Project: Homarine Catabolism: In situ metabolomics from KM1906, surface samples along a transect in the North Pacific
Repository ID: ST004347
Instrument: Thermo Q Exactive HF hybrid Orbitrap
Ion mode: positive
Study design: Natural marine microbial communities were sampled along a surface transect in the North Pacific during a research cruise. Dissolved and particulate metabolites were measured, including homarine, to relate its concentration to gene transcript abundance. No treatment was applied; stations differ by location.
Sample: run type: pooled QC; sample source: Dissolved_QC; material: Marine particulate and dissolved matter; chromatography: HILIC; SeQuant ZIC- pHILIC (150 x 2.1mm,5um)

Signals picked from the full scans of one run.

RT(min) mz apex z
3.65 134.064 3.4e4 -
3.69 188.966 3.1e4 -
3.69 152.034 1.7e4 -
3.71 150.055 8.3e4 -
3.71 96.056 6.0e4 -
3.71 107.061 4.5e4 -
3.71 85.052 4.0e4 -
3.71 84.058 2.7e4 -
3.71 159.023 2.4e4 -
3.71 91.051 2.0e4 -
3.71 108.045 1.9e4 -
3.74 99.068 3.9e4 -
3.74 199.054 2.5e4 -
3.74 315.002 2.2e4 -
3.74 126.092 1.7e4 -
3.74 84.045 1.7e4 -
3.74 72.045 1.7e4 -
3.75 127.050 4.5e4 -
3.75 680.482 2.4e4 -
3.75 108.081 2.1e4 -
3.75 273.976 2.0e4 -
3.75 120.081 1.8e4 -
3.75 398.995 1.8e4 -
3.77 145.097 2.5e4 -
3.79 136.040 3.6e4 -
3.79 216.095 3.4e4 -
3.79 160.097 2.3e4 -
3.80 190.964 2.6e4 -
3.80 84.081 1.9e4 -
3.80 114.128 1.8e4 -
3.80 105.070 1.7e4 -
3.82 125.082 2.1e4 -
3.83 159.999 5.3e4 -
3.83 261.121 4.8e4 -
3.85 121.040 1.0e5 -
3.85 161.005 9.3e4 -
3.85 396.917 2.5e4 -
3.85 117.042 2.0e4 -
3.85 144.081 1.7e4 -
3.86 350.327 1.8e4 -
